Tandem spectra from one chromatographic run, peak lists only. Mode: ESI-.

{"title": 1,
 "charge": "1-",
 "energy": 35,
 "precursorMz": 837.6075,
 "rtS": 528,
 "Mz": [93.9884, 102.8774, 146.9602, 215.1285, 242.8978, 255.2320, 257.1129, 276.1935, 295.1422, 374.2281, 624.2902, 642.8318, 766.5085],
 "I": [37, 35, 42, 66, 58, 100, 53, 57, 66, 60, 61, 65, 75]}

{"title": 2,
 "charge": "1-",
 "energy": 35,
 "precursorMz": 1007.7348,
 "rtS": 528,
 "Mz": [112.9850, 255.2309, 281.2472, 309.2445, 380.2917, 972.3621],
 "I": [13, 12, 100, 11, 12, 12]}

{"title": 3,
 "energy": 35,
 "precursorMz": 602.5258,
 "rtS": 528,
 "Mz": [80.0698, 85.8746, 322.1243, 331.1391, 363.2134, 446.0741],
 "I": [84, 84, 88, 100, 96, 88]}

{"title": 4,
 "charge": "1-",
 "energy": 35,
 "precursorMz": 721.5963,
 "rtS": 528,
 "Mz": [86.9535, 97.0659, 131.8856, 134.0129, 164.8637, 219.7487, 227.2348, 444.8654, 540.7174, 642.9491, 662.8672, 675.5653, 721.6012],
 "I": [21, 68, 17, 18, 20, 17, 18, 19, 22, 22, 26, 30, 100]}

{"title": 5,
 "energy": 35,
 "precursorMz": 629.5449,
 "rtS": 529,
 "Mz": [110.0715, 187.7886, 384.0163, 395.8928, 423.1539],
 "I": [82, 84, 88, 100, 94]}

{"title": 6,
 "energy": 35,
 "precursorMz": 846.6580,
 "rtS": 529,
 "Mz": [114.9698, 138.1239, 168.2066, 178.0092, 206.9176, 297.7298, 302.0242, 354.3152, 786.6443, 846.6512],
 "I": [28, 41, 33, 44, 36, 41, 41, 41, 100, 62]}

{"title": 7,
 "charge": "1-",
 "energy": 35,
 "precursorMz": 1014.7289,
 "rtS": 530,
 "Mz": [646.6088, 808.6627, 970.7155],
 "I": [5, 5, 100]}

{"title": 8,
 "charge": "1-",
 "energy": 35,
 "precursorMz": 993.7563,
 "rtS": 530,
 "Mz": [110.9083, 110.9126, 112.9850, 161.9793, 185.7985, 236.2859, 255.2310, 281.2468, 282.2499, 283.2626, 293.2107, 295.2263, 302.1306, 346.3857, 769.3310, 826.4365],
 "I": [5, 5, 6, 7, 9, 8, 12, 100, 11, 16, 11, 26, 9, 9, 9, 8]}

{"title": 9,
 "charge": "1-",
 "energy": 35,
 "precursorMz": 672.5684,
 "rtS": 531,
 "Mz": [296.1471, 311.9396, 405.9161, 462.3998, 468.0405, 494.3081, 548.7544, 652.8533],
 "I": [91, 87, 87, 86, 86, 100, 81, 82]}

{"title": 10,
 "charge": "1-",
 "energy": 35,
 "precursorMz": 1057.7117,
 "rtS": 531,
 "Mz": [111.8872, 112.9850, 116.0259, 125.8993, 147.9412, 252.7737, 281.2467, 313.0713, 335.9807, 393.7490, 472.4485, 596.9409, 619.8063, 851.4704, 937.0322],
 "I": [53, 98, 52, 53, 76, 93, 96, 91, 99, 83, 86, 89, 100, 91, 100]}

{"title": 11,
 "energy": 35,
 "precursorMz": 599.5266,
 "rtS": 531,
 "Mz": [79.1140, 104.9925, 187.1226, 463.2717, 521.5073, 530.9330, 553.3222],
 "I": [16, 17, 18, 100, 21, 22, 60]}

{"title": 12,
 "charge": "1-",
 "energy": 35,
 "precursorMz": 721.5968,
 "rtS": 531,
 "Mz": [95.0502, 97.0659, 156.0149, 159.0663, 260.2251, 281.2477, 457.3240, 457.3562, 465.4969, 568.0801, 721.6032],
 "I": [16, 64, 13, 21, 15, 14, 16, 43, 14, 17, 100]}

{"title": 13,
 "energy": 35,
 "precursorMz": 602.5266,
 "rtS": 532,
 "Mz": [101.0871, 245.2194, 529.3792, 575.0837, 590.1399],
 "I": [93, 93, 97, 98, 100]}

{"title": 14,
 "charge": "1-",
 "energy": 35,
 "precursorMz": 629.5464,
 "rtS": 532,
 "Mz": [80.0071, 83.0400, 149.0548, 174.8597, 337.9074, 362.4243, 464.6733, 552.7336, 569.3968],
 "I": [73, 75, 83, 77, 79, 100, 78, 89, 81]}

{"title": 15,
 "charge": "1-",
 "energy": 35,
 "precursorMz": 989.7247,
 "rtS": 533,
 "Mz": [112.9848, 202.1949, 241.3064, 253.2158, 255.2313, 256.8103, 279.2313, 281.2470, 305.1739, 465.4413, 527.8109, 571.4000, 781.5979, 825.6226, 867.6699, 881.6871, 907.6959, 925.7083],
 "I": [4, 5, 4, 6, 13, 4, 25, 100, 8, 5, 4, 4, 5, 7, 5, 6, 5, 27]}

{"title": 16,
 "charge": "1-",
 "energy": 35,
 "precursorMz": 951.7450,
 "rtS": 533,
 "Mz": [96.8994, 98.8892, 127.9430, 128.1544, 131.8721, 163.0055, 168.0792, 194.7762, 255.2312, 281.2475, 362.9982, 568.3550],
 "I": [26, 36, 31, 33, 39, 41, 41, 43, 100, 59, 51, 51]}

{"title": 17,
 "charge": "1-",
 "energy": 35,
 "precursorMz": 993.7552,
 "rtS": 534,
 "Mz": [148.0808, 206.8970, 212.0717, 255.2316, 281.2470, 282.2505, 283.2632, 295.2274, 297.2426, 327.2141, 401.4232, 518.8207, 650.8362, 721.9683, 947.7089],
 "I": [11, 13, 13, 21, 100, 27, 55, 18, 17, 19, 14, 14, 17, 15, 64]}

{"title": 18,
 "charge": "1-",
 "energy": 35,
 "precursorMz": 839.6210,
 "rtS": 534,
 "Mz": [93.9818, 97.9875, 103.0904, 107.9291, 131.1302, 159.0918, 174.1021, 211.1397, 255.2318, 281.2467, 368.2338, 441.3989, 493.8110, 639.0001],
 "I": [18, 18, 28, 27, 27, 29, 33, 34, 77, 100, 38, 40, 38, 43]}

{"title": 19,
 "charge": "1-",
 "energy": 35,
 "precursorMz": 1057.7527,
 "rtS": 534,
 "Mz": [109.8639, 112.9849, 130.1033, 134.9340, 168.9303, 192.7709, 238.1413, 281.2471, 333.9633, 388.0040, 479.1651, 513.2631, 518.1806, 548.4781, 944.6984],
 "I": [18, 84, 24, 25, 24, 27, 30, 56, 30, 31, 34, 32, 33, 36, 100]}

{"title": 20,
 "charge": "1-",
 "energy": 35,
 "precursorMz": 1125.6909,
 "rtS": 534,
 "Mz": [105.9161, 111.9844, 112.9850, 115.9793, 179.7891, 188.9278, 377.8959, 583.6110, 597.6118, 674.2607, 944.7034],
 "I": [42, 34, 79, 46, 63, 49, 60, 60, 63, 57, 100]}

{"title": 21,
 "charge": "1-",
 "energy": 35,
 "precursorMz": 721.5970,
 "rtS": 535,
 "Mz": [94.8567, 94.9758, 97.0658, 125.8491, 179.7987, 286.2895, 299.2424, 448.0169, 721.5981],
 "I": [50, 35, 97, 41, 44, 48, 47, 51, 100]}

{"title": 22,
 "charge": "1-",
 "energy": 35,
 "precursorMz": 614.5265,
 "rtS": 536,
 "Mz": [104.9400, 137.9149, 162.9676, 208.0720, 317.8946, 331.2262, 347.9739, 353.7429, 377.2085, 471.4134],
 "I": [72, 81, 81, 78, 83, 100, 79, 88, 79, 91]}

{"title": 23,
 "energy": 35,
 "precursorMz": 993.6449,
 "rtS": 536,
 "Mz": [106.9594, 111.9895, 112.9850, 156.9588, 191.1695, 281.2471, 282.2503, 283.2632, 293.2102, 303.3670, 325.8523, 435.7717, 461.9031, 472.8662, 705.6227, 797.6504, 947.7106, 977.7706],
 "I": [10, 9, 63, 11, 14, 100, 16, 26, 20, 13, 13, 14, 15, 15, 16, 76, 37, 16]}

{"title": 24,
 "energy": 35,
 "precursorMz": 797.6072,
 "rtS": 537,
 "Mz": [98.0081, 111.0809, 136.0757, 168.0421, 283.2635, 413.2878, 489.0678, 513.3759, 619.4026, 751.4993, 751.6083],
 "I": [14, 34, 19, 30, 26, 24, 23, 24, 100, 82, 53]}

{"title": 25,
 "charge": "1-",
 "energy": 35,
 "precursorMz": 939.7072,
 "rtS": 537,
 "Mz": [182.1909, 201.1290, 227.2000, 255.2319, 453.7144, 665.8734, 761.4232, 804.4235, 893.6243],
 "I": [23, 23, 27, 77, 29, 28, 80, 23, 100]}

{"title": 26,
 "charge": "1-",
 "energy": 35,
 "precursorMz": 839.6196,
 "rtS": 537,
 "Mz": [97.8940, 105.0428, 121.1094, 182.9156, 190.2418, 225.8699, 255.2318, 281.2477, 703.5613, 793.6094],
 "I": [26, 30, 34, 45, 50, 51, 83, 100, 65, 60]}

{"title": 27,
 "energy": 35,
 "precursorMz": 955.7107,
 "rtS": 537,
 "Mz": [123.1114, 147.8838, 158.0361, 164.1252, 194.0661, 255.2317, 285.0949, 435.0855, 502.4307, 505.9861, 690.5034, 777.5442, 819.5814, 882.5200, 909.6454],
 "I": [5, 5, 6, 6, 7, 10, 8, 7, 7, 8, 8, 40, 36, 8, 100]}

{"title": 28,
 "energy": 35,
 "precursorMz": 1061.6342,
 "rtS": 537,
 "Mz": [112.9849, 112.9887, 122.8739, 148.9419, 197.9037, 248.9582, 276.8348, 281.2462, 298.2939, 302.0181, 400.9560],
 "I": [100, 16, 15, 16, 19, 32, 19, 23, 21, 24, 23]}

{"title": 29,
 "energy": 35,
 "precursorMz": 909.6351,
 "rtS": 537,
 "Mz": [96.9594, 96.9690, 129.1125, 142.9139, 155.0068, 165.0984, 165.1072, 180.9983, 215.2188, 513.4249, 533.6614, 642.3867, 777.5471, 798.4173, 909.6368],
 "I": [100, 28, 31, 35, 36, 44, 35, 39, 39, 40, 39, 40, 55, 40, 80]}

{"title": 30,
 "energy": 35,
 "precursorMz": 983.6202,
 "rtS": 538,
 "Mz": [108.8588, 135.8408, 141.8662, 145.0170, 162.9483, 170.2077, 171.1017, 255.2313, 281.2473, 282.1001, 355.2516, 365.6533, 410.7834, 797.6533, 901.7022],
 "I": [11, 12, 12, 11, 13, 15, 23, 87, 100, 15, 17, 16, 15, 27, 21]}

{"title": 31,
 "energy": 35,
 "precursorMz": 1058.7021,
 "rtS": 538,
 "Mz": [112.9848, 146.9604, 156.1947, 188.8229, 244.0202, 281.2461, 357.9669, 384.9459, 791.9061, 885.1464, 944.6978, 958.6844],
 "I": [45, 35, 33, 39, 44, 49, 38, 53, 44, 49, 100, 49]}

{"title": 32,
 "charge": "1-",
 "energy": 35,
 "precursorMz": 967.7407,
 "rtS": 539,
 "Mz": [132.0765, 171.1018, 172.1852, 209.1173, 255.2315, 273.0418, 281.2470, 282.2500, 291.1945, 309.2055, 327.2156, 637.3602, 660.0140, 803.6393],
 "I": [5, 8, 4, 13, 85, 6, 100, 5, 5, 9, 10, 7, 5, 7]}

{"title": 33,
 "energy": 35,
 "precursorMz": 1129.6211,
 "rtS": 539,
 "Mz": [112.9849, 124.1543, 155.0798, 390.9171, 414.2491, 476.1535, 531.0765, 599.4082, 630.1578],
 "I": [86, 53, 58, 90, 83, 82, 90, 79, 100]}

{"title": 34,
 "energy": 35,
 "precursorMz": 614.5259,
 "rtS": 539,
 "Mz": [80.5674, 96.3426, 98.6546, 107.5516, 121.1250, 151.2453, 173.4074, 217.9593, 267.3996, 283.5894, 320.3769],
 "I": [9, 7, 7, 9, 7, 8, 100, 10, 8, 8, 9]}

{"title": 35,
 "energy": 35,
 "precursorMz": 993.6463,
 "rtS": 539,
 "Mz": [112.9849, 128.1466, 166.0893, 171.1017, 180.9718, 255.2330, 281.2470, 283.2625, 291.1963, 314.3396, 422.4644, 523.0705, 530.8925, 555.9584, 797.6511],
 "I": [80, 5, 6, 8, 20, 7, 100, 11, 9, 8, 8, 8, 8, 8, 78]}

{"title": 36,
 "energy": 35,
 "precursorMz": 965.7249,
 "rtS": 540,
 "Mz": [177.9085, 197.1173, 253.2162, 255.2314, 279.2309, 281.2469, 307.1894, 442.6635, 457.6745, 528.9418, 530.7073, 530.9582, 620.6004, 737.8171, 759.9069, 815.6364, 820.4216, 883.7018],
 "I": [12, 16, 32, 100, 21, 96, 17, 15, 13, 14, 14, 13, 17, 20, 18, 21, 16, 17]}

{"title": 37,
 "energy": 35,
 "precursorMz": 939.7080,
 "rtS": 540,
 "Mz": [117.1528, 123.1004, 133.0669, 133.1098, 139.0852, 161.9677, 164.0710, 255.2317, 467.8990, 761.4217, 893.6223],
 "I": [15, 17, 15, 15, 18, 17, 17, 56, 21, 35, 100]}

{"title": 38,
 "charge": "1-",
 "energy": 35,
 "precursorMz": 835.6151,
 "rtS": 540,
 "Mz": [125.0964, 187.0965, 243.1227, 255.2315, 261.1330, 281.2472, 283.2631, 309.2785, 499.3630, 525.3784, 527.3942, 553.4095, 701.5614, 791.6379],
 "I": [58, 13, 6, 8, 10, 20, 26, 9, 6, 16, 17, 5, 19, 100]}

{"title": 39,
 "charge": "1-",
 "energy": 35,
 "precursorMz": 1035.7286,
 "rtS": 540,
 "Mz": [112.9847, 179.7965, 181.2150, 282.2498, 288.8039, 396.0321, 400.0072, 435.7244, 462.1866, 464.1651, 503.8738, 506.2673, 692.1414, 696.2378],
 "I": [100, 38, 30, 34, 32, 34, 38, 36, 35, 39, 42, 36, 44, 40]}

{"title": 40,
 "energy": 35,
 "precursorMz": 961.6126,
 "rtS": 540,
 "Mz": [146.9603, 158.1467, 167.1668, 174.9550, 200.8196, 224.0360, 225.0750, 235.1104, 245.9089, 255.2322, 281.2471, 324.3503, 467.2116, 495.9272, 536.9533, 537.3494, 825.6844, 886.9766],
 "I": [49, 7, 7, 100, 8, 8, 8, 7, 8, 12, 14, 8, 9, 8, 8, 8, 8, 9]}

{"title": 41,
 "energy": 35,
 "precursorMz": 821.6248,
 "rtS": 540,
 "Mz": [168.0419, 771.6353],
 "I": [13, 100]}

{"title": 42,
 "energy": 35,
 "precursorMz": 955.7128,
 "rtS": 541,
 "Mz": [101.0435, 103.0077, 123.0864, 139.1779, 149.0052, 172.0530, 255.2310, 264.8604, 534.4359, 777.5406, 819.5816, 856.7009, 909.6454],
 "I": [5, 4, 5, 5, 5, 6, 9, 9, 7, 38, 24, 8, 100]}

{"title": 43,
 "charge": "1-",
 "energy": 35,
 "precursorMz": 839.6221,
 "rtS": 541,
 "Mz": [118.0584, 125.0963, 126.0997, 187.0968, 216.8877, 229.8514, 255.2317, 281.2470, 282.2505, 283.2631, 284.2657, 302.3301, 399.1442, 493.3424, 527.3865, 528.3956, 529.3999, 793.6442],
 "I": [5, 39, 15, 7, 5, 7, 16, 15, 13, 9, 10, 7, 6, 8, 17, 12, 14, 100]}

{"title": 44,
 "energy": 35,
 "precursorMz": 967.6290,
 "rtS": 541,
 "Mz": [112.9849, 114.9334, 116.1486, 123.9459, 155.1069, 180.9721, 209.1171, 227.1675, 255.2315, 281.2471, 291.1957, 309.2056, 327.2166, 348.1209, 771.6356, 881.1711],
 "I": [54, 4, 5, 4, 13, 13, 19, 6, 100, 91, 12, 10, 10, 7, 33, 8]}

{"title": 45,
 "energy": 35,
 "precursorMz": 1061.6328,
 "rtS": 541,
 "Mz": [107.8594, 112.9849, 132.1099, 135.0042, 135.9888, 180.9285, 239.8380, 377.2113, 431.9219, 448.9972, 638.8841, 770.1934],
 "I": [13, 100, 18, 18, 17, 24, 23, 22, 24, 26, 24, 27]}

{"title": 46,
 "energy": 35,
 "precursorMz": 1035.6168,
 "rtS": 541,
 "Mz": [112.9848, 133.9384, 136.0733, 281.2477, 442.2645, 587.9880],
 "I": [100, 12, 14, 22, 17, 18]}

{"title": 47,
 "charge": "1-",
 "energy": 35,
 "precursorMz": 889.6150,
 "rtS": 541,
 "Mz": [96.9595, 102.9563, 135.8186, 184.9402, 200.9484, 233.9671, 249.8126, 252.2833, 280.8270, 367.9083, 424.4312, 430.1620, 432.7383, 462.4712, 627.4257, 771.6334, 780.8218, 843.6710],
 "I": [22, 80, 25, 32, 42, 29, 31, 34, 33, 35, 40, 35, 38, 38, 40, 100, 41, 42]}

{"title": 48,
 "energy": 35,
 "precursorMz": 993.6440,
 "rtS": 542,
 "Mz": [112.9849, 193.9490, 209.1168, 221.8896, 228.1954, 255.2313, 276.2303, 281.2471, 283.2633, 302.8745, 309.2058, 797.6536],
 "I": [20, 4, 6, 5, 5, 4, 4, 100, 7, 5, 9, 14]}

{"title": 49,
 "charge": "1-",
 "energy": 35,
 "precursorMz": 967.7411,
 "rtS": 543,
 "Mz": [108.1416, 112.9849, 137.0964, 155.1068, 155.9042, 180.9719, 209.1172, 216.7732, 254.0228, 255.2315, 281.2470, 291.1953, 309.2054, 405.2322, 569.0912, 675.9924, 771.6356],
 "I": [4, 69, 5, 16, 5, 7, 20, 5, 5, 81, 100, 15, 13, 5, 5, 6, 55]}

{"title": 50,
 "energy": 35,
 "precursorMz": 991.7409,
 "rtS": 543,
 "Mz": [106.9551, 125.0964, 134.1591, 153.0908, 164.8958, 176.9171, 181.9758, 256.2137, 281.2469, 282.2505, 389.9592, 539.0908, 820.6884, 985.9177],
 "I": [6, 7, 6, 9, 7, 7, 7, 9, 100, 16, 8, 8, 9, 9]}

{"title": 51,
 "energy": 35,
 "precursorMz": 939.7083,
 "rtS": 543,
 "Mz": [106.0820, 235.9071, 253.2162, 255.2314, 281.2466, 327.1857, 459.1081, 761.4233, 893.6218, 926.7254],
 "I": [13, 17, 27, 100, 26, 18, 18, 28, 90, 21]}

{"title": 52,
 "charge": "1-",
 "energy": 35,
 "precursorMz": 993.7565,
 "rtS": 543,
 "Mz": [109.9604, 112.9849, 114.8750, 121.1284, 140.8926, 152.1834, 155.1069, 209.1165, 255.2317, 281.2471, 282.2502, 361.3237, 405.3829, 433.0572, 578.7805, 685.5446, 731.9242, 798.6451],
 "I": [5, 20, 5, 5, 6, 6, 16, 8, 21, 100, 38, 7, 7, 8, 7, 8, 7, 10]}

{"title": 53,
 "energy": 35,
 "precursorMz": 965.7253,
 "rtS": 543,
 "Mz": [97.0466, 141.0912, 153.0909, 253.2151, 255.2314, 281.2470, 815.6350, 901.7074],
 "I": [5, 7, 8, 14, 89, 100, 10, 14]}

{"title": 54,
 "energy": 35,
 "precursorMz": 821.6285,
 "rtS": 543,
 "Mz": [168.0420, 771.6355],
 "I": [15, 100]}

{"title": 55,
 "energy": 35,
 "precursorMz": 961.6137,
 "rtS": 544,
 "Mz": [132.1690, 138.8954, 146.9603, 174.9550, 205.1990, 255.2316, 281.2464, 482.0417, 493.0160, 597.7584, 629.4788, 630.3192, 700.8242],
 "I": [6, 6, 48, 100, 9, 9, 13, 9, 8, 10, 9, 8, 8]}

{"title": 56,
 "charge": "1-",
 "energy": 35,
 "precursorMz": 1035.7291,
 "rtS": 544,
 "Mz": [100.8875, 107.0641, 112.9850, 126.8997, 175.1657, 300.7326, 318.1278, 456.7159, 707.0724, 994.3693],
 "I": [12, 14, 100, 16, 22, 26, 23, 25, 23, 28]}

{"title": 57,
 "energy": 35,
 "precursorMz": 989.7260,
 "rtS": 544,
 "Mz": [255.2315, 279.2314, 281.2470, 282.2508, 283.2633, 305.1737, 323.0670, 404.8329, 609.3260, 671.5967, 740.3185, 811.6057, 825.6201, 867.6682, 907.7010, 921.5934, 925.7064, 943.7158],
 "I": [7, 24, 100, 6, 4, 5, 4, 5, 5, 5, 6, 12, 12, 11, 11, 12, 17, 6]}

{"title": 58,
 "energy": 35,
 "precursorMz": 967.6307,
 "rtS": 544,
 "Mz": [112.0310, 112.9850, 132.9203, 155.1069, 175.1804, 201.0363, 209.1172, 213.2500, 243.1810, 255.2313, 281.2468, 309.2056, 520.7625, 771.6363],
 "I": [6, 32, 5, 14, 7, 7, 14, 7, 6, 75, 100, 8, 8, 26]}

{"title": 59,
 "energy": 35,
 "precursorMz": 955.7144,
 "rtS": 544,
 "Mz": [97.0521, 104.0082, 114.0720, 129.1062, 165.9639, 196.1597, 255.2309, 281.2473, 286.7196, 603.3959, 777.5418, 819.5817, 909.6461],
 "I": [5, 4, 5, 5, 7, 7, 17, 10, 8, 8, 53, 27, 100]}

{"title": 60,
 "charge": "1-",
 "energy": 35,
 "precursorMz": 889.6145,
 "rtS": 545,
 "Mz": [97.0193, 102.9562, 106.8651, 188.1532, 198.0145, 201.8955, 270.7968, 319.2223, 370.4016, 373.3914, 430.4208, 483.3285, 534.7772, 561.8421, 650.7131, 687.3935, 771.6396],
 "I": [34, 65, 39, 59, 60, 73, 65, 57, 57, 68, 59, 66, 67, 61, 77, 77, 100]}

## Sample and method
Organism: Homo sapiens
Instrument: Obitrap ID-X Tribrid
Study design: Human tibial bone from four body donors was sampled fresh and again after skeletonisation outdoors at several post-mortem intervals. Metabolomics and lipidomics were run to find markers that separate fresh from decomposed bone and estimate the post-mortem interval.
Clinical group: deceased body donor
Time: 2-10 days (fresh, pre-placement)
Material: tibial bone
Decomposition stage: Fresh
Method: HILIC, negative ESI, metabolomics
Study: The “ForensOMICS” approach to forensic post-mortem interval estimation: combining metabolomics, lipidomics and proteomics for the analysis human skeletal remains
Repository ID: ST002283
